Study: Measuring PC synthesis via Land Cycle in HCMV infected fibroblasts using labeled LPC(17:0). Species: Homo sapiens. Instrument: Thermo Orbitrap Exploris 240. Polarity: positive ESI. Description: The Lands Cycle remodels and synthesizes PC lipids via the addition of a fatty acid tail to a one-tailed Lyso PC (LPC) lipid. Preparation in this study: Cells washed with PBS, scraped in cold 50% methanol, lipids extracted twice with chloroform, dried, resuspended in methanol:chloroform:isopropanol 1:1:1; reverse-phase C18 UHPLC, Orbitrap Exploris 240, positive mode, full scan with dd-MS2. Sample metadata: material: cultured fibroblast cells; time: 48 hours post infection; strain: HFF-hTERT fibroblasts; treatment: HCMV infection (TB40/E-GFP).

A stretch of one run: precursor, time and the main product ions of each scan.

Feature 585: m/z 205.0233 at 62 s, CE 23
# m/e, Rel. Int.
88.9782, 193
142.9573, 116
205.0231, 1000

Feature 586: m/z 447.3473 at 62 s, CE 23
# m/e, Rel. Int.
77.1124, 853
88.9782, 808
243.8844, 716
270.8042, 893
429.1446, 1000

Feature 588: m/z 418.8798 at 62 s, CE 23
# m/e, Rel. Int.
85.6283, 824
86.2144, 768
96.9609, 851
106.5744, 1000
109.4125, 846
111.2563, 987
188.1650, 787
226.7212, 790
350.8894, 821

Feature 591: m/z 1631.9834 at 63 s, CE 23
# m/e, Rel. Int.
160.7858, 816
179.4892, 767
228.9362, 864
292.6547, 795
319.3943, 1000
362.5797, 861
414.1385, 796
455.5276, 803
1572.0148, 826

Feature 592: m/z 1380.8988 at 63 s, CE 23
# m/e, Rel. Int.
156.5040, 966
233.4320, 1000
277.1216, 865
289.8757, 864
865.2098, 987

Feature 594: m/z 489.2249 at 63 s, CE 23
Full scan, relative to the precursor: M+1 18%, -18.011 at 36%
# m/e, Rel. Int.
111.1361, 73
167.0551, 72
219.1278, 69
321.0910, 64
358.3492, 68
489.2250, 1000

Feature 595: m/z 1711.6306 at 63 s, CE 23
# m/e, Rel. Int.
243.5094, 741
317.8795, 807
388.6380, 807
529.5381, 702
624.6915, 739
1000.6008, 775
1660.0255, 1000

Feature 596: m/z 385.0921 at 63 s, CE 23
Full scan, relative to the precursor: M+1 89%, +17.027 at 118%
# m/e, Rel. Int.
104.9414, 130
108.0481, 123
169.0968, 132
238.8129, 116
252.0312, 106
385.0921, 1000

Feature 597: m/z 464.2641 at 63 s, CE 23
# m/e, Rel. Int.
59.8396, 928
74.1125, 896
93.2455, 1000
95.6137, 931
217.2293, 935
320.3196, 984
343.1234, 873

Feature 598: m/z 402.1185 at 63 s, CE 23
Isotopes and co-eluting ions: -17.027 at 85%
# m/e, Rel. Int.
95.0581, 785
130.0973, 1000
177.0117, 855
373.3076, 892

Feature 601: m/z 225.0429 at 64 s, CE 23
# m/e, Rel. Int.
65.9545, 306
74.9079, 321
225.0432, 1000

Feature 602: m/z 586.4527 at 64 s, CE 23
# m/e, Rel. Int.
146.9305, 888
166.8423, 1000
386.9109, 850
403.2987, 989
517.1459, 868
571.9754, 899

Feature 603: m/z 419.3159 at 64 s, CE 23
# m/e, Rel. Int.
79.0467, 954
88.9783, 920
272.2706, 866
377.9231, 1000

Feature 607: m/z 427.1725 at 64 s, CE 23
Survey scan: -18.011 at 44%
# m/e, Rel. Int.
59.8310, 193
63.2226, 188
63.2535, 191
82.5705, 197
88.0903, 230
90.6744, 198
110.6907, 217
170.2739, 194
185.2124, 190
427.1724, 1000

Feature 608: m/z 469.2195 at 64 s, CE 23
# m/e, Rel. Int.
74.0607, 261
202.0889, 406
469.2201, 1000

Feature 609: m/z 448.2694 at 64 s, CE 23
# m/e, Rel. Int.
103.0740, 857
168.0603, 1000
205.0639, 931
322.8485, 851
358.8754, 856

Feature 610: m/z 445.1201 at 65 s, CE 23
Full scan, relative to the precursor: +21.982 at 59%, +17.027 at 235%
# m/e, Rel. Int.
88.9781, 552
101.9729, 613
271.2646, 563
339.1342, 628
359.0287, 1000
427.3907, 561

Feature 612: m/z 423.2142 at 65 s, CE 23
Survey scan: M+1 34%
# m/e, Rel. Int.
79.9673, 64
131.9205, 66
132.9646, 64
148.9232, 85
172.9125, 60
423.2142, 1000

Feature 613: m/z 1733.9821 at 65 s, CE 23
# m/e, Rel. Int.
177.6868, 792
178.7209, 726
195.9379, 801
203.4778, 749
293.5496, 786
350.9117, 774
397.9113, 1000
505.1216, 934
606.6736, 748
614.7153, 967
866.1099, 842
1356.6267, 895

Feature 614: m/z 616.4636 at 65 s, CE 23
# m/e, Rel. Int.
78.5853, 1000
103.8059, 879
110.6747, 939
150.0447, 788
169.8149, 803
173.3305, 833
214.5859, 849
332.3057, 958

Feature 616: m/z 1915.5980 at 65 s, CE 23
# m/e, Rel. Int.
153.6479, 792
220.2381, 862
233.2586, 825
462.6986, 995
637.1145, 890
919.5631, 1000

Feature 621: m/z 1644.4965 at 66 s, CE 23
# m/e, Rel. Int.
239.5750, 691
250.1911, 802
306.1774, 811
342.4363, 1000
364.9890, 822
503.7762, 945

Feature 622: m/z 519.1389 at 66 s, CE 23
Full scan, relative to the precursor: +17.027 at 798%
# m/e, Rel. Int.
125.8969, 727
172.0272, 682
190.8920, 700
299.0617, 1000
381.4663, 709
386.9381, 665
517.5566, 739

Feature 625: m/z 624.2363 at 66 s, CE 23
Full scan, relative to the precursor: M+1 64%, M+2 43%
# m/e, Rel. Int.
83.9442, 919
113.9611, 930
115.0042, 909
148.1723, 952
154.9797, 944
157.1163, 1000
319.2829, 867

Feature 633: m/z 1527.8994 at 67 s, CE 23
# m/e, Rel. Int.
150.8921, 935
163.6996, 838
189.6222, 774
228.9422, 1000
236.0507, 954
1062.6313, 920
1118.9443, 974

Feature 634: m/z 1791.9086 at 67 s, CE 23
# m/e, Rel. Int.
158.6287, 870
166.9732, 809
178.3687, 847
185.0857, 884
282.9616, 908
531.4299, 870
554.1155, 904
573.2908, 1000
1193.0431, 944
1456.8080, 885

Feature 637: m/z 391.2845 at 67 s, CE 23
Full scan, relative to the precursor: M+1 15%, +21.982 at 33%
# m/e, Rel. Int.
67.8875, 883
70.9746, 1000
81.0220, 814
96.9933, 745
239.2618, 905
354.0256, 920

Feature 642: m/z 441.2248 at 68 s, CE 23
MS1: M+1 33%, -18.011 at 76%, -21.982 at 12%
# m/e, Rel. Int.
88.9782, 41
152.0082, 43
193.2214, 43
206.9848, 44
327.7732, 44
441.2245, 1000

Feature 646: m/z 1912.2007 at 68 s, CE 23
# m/e, Rel. Int.
185.6499, 816
201.7586, 918
339.1102, 1000
475.7832, 862
581.5442, 953
628.9539, 975
744.4828, 988
1112.9783, 927

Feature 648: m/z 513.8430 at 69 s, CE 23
# m/e, Rel. Int.
63.9160, 783
104.1179, 824
140.0389, 861
387.8108, 1000
445.9872, 993
510.4751, 974
511.8978, 961

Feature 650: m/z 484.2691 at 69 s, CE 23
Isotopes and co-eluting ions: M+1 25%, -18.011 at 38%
# m/e, Rel. Int.
62.0641, 400
77.0791, 463
117.0826, 428
260.3050, 457
357.2795, 421
405.2867, 487
441.1734, 424
484.2762, 1000

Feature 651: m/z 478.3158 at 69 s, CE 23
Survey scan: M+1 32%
# m/e, Rel. Int.
72.9582, 872
104.8653, 857
127.9858, 946
154.8094, 889
187.9847, 822
324.8548, 916
349.2825, 922
467.5542, 1000

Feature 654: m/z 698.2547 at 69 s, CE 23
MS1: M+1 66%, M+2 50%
# m/e, Rel. Int.
221.0842, 667
239.0944, 563
275.0808, 344
295.1031, 1000
369.1211, 666
649.3103, 341

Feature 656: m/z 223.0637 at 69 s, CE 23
# m/e, Rel. Int.
84.9520, 119
136.9710, 133
206.2327, 115
223.0635, 1000

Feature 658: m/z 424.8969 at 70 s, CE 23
# m/e, Rel. Int.
71.0881, 884
72.0984, 943
93.9187, 1000
194.1491, 981
235.0996, 946
404.2492, 988

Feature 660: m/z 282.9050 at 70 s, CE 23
# m/e, Rel. Int.
51.7716, 912
59.2469, 802
88.4815, 824
100.7182, 939
102.0026, 855
139.6434, 1000
151.6485, 800
187.6942, 844
230.9141, 916

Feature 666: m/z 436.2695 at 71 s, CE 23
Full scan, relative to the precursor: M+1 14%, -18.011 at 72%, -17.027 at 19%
# m/e, Rel. Int.
60.4877, 945
171.8809, 712
367.3526, 1000

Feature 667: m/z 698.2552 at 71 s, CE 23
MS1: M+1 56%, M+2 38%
# m/e, Rel. Int.
80.9478, 997
88.9781, 1000
99.0753, 839
142.9377, 638
157.1919, 708
340.3598, 751
347.3582, 700
497.7858, 852

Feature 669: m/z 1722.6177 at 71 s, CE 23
# m/e, Rel. Int.
186.9187, 833
510.7660, 944
564.3507, 887
678.9323, 1000
748.9911, 957
938.3716, 964

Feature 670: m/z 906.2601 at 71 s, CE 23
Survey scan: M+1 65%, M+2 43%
# m/e, Rel. Int.
113.9397, 383
124.8816, 357
355.0697, 775
429.0890, 1000
567.4847, 345
572.8663, 408
586.3849, 387
652.5607, 354

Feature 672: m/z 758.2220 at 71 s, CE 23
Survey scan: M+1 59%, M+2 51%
# m/e, Rel. Int.
149.0448, 96
167.0555, 126
221.0847, 155
225.0428, 109
239.0941, 256
265.0189, 53
281.0507, 376
284.7802, 52
295.1036, 135
299.0617, 1000
341.0188, 102
355.0696, 442
359.0280, 369
415.0368, 479
429.0888, 609
503.1075, 577
635.0378, 48
758.2183, 51

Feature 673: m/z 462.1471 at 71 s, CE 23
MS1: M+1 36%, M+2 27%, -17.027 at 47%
# m/e, Rel. Int.
50.3067, 886
52.3892, 802
53.7163, 853
55.5270, 855
62.8770, 797
70.4183, 822
96.1781, 800
136.7996, 1000
147.5252, 905
158.0767, 892
177.8216, 973
185.2683, 790
278.3897, 926
368.4253, 841

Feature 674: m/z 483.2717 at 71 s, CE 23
# m/e, Rel. Int.
204.9057, 116
236.8017, 140
267.1567, 129
291.8200, 105
316.0872, 109
483.2719, 1000

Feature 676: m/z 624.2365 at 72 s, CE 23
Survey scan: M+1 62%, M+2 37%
# m/e, Rel. Int.
177.0987, 873
182.1770, 769
228.7404, 1000
270.0098, 785
333.7681, 824
353.6764, 928
439.9455, 848
532.8606, 937
557.0744, 937

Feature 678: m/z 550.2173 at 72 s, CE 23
# m/e, Rel. Int.
58.5283, 796
60.3028, 744
70.7400, 1000
184.1489, 903
235.0237, 861
264.5184, 866

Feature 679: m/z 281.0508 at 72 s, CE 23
# m/e, Rel. Int.
54.0553, 336
202.0655, 495
279.3181, 308
281.0515, 1000

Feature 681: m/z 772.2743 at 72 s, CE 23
# m/e, Rel. Int.
104.0598, 665
128.1541, 736
216.8745, 662
239.0957, 1000
254.8162, 623
486.2033, 673
523.7044, 670
536.1223, 774
760.1577, 769

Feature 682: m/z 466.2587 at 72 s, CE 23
# m/e, Rel. Int.
50.9767, 980
57.0401, 1000
226.9985, 877
370.1325, 906

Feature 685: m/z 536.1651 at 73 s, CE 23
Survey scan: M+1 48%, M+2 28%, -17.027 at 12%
# m/e, Rel. Int.
60.8930, 356
141.8238, 339
281.0512, 427
299.0616, 1000
415.0361, 562
494.8905, 315
503.1060, 553

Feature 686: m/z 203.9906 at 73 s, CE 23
# m/e, Rel. Int.
50.9253, 163
88.9781, 164
185.1431, 134
202.0889, 263
203.9907, 1000

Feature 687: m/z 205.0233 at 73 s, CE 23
# m/e, Rel. Int.
88.8926, 88
112.8619, 93
154.8824, 91
205.0231, 1000

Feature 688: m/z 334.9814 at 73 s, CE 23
# m/e, Rel. Int.
65.8737, 791
68.8238, 650
72.6857, 540
93.7042, 763
125.2834, 624
202.0658, 988
205.0230, 1000
318.5183, 627
319.0123, 668

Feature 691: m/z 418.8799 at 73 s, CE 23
# m/e, Rel. Int.
66.0309, 956
71.2554, 798
119.7834, 1000
124.3830, 961
257.6284, 923
260.4312, 885
352.1583, 870

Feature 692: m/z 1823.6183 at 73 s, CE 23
# m/e, Rel. Int.
163.7990, 831
176.2648, 709
193.2664, 747
323.0626, 894
325.5824, 803
388.2662, 810
488.4867, 861
580.1517, 943
873.8092, 805
1118.4794, 779
1346.8123, 1000
1679.1973, 912

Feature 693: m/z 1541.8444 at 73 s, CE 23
# m/e, Rel. Int.
167.4824, 723
176.7417, 787
185.4974, 833
275.0759, 859
287.4416, 751
326.1173, 766
549.7930, 793
611.8695, 941
976.0027, 1000

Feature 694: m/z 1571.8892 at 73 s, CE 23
# m/e, Rel. Int.
160.0702, 871
212.7373, 814
355.2966, 803
382.6646, 734
1226.0365, 1000

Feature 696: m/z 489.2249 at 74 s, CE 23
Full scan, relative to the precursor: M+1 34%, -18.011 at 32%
# m/e, Rel. Int.
60.9756, 65
66.0455, 69
82.1031, 85
109.9492, 69
372.0647, 66
472.7842, 71
489.2252, 1000

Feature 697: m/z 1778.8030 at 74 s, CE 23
# m/e, Rel. Int.
173.5148, 904
199.6292, 925
221.0378, 815
250.2940, 742
276.2839, 747
315.6418, 772
728.0046, 763
926.8331, 768
1460.0165, 1000

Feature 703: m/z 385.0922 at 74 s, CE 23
# m/e, Rel. Int.
108.9221, 132
117.1040, 139
210.9029, 138
385.0922, 1000

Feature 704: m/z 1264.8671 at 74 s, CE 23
# m/e, Rel. Int.
227.8854, 839
247.8137, 1000
398.3616, 906
759.3585, 937
